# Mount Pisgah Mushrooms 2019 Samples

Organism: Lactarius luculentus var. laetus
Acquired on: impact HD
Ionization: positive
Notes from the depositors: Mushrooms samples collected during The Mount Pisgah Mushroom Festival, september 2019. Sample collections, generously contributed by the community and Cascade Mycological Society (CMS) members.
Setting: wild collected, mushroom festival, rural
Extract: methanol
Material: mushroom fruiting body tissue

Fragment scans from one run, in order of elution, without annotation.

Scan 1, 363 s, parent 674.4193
133.0773 4
147.0926 7
184.0943 5
197.1168 5
198.1165 3
212.1262 8
215.1284 4
232.1909 6
240.1591 82
241.1614 16
258.1696 100
259.1731 15
260.1745 3
301.2564 5
320.1291 7
329.2862 8
337.2643 69
338.1413 66
338.2677 19
339.1468 15
412.1815 16
413.1859 5
502.4075 8
503.3995 5
575.5088 3
656.4103 12
658.4147 3
674.4215 95

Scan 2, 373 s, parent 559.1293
86.0632 2
137.0370 2
173.1115 2
227.0238 3
301.1946 2
373.0913 2
557.4265 4
559.1288 100

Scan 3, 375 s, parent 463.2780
86.0672 2
131.0210 2
355.2144 37
356.2164 6
357.2266 2
373.2296 2
463.2761 100

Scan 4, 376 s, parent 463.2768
86.0667 7
197.0614 5
355.2151 36
356.2191 8
461.3418 5
463.2780 100

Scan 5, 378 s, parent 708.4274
86.0660 5
141.0252 2
176.0456 3
256.1552 100
257.1580 14
258.1634 2
274.1673 25
275.1689 4
337.2633 19
338.2657 5
360.3146 3
406.3167 2
613.4774 3
674.6204 2

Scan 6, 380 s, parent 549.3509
86.0648 5
109.0728 2
162.0293 6
271.1163 100
272.1171 17
289.1290 3
317.1980 11
318.2045 3
337.2607 2
547.3627 3

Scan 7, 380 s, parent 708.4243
86.0651 13
95.0554 6
123.0908 4
179.0154 4
242.1351 4
256.1543 100
257.1575 24
274.1659 31
275.1703 12
278.1644 7
337.2661 22
374.1082 4
611.4752 4

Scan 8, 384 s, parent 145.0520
128.0238 100
129.0229 16
145.0509 27

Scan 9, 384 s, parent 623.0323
125.9651 4
269.9219 4
287.9334 4
289.9292 9
291.9254 4
331.9421 8
351.9510 8
353.9469 4
373.9595 4
393.9633 19
413.9707 11
415.9683 8
455.9825 16
457.9817 8
475.9874 19
477.9845 35
540.0031 89
541.0093 10
558.0123 26
559.0174 4
623.0314 100

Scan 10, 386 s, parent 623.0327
125.9657 4
269.9230 6
287.9319 4
289.9295 5
331.9412 10
351.9477 10
352.9351 4
373.9546 5
393.9626 20
395.9571 4
413.9699 11
415.9682 12
455.9817 20
457.9773 7
475.9895 18
476.9893 4
477.9843 34
540.0043 87
541.0059 10
558.0150 34
623.0321 100

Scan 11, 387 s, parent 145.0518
77.0068 6
116.9466 5
128.0231 100
129.0216 16
130.0162 6
145.0523 13

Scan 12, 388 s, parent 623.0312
269.9193 4
289.9304 5
331.9418 11
351.9520 8
393.9636 14
413.9687 11
415.9674 15
455.9822 22
457.9760 7
475.9899 17
477.9861 33
478.9901 4
540.0033 87
541.0080 7
558.0138 27
623.0308 100
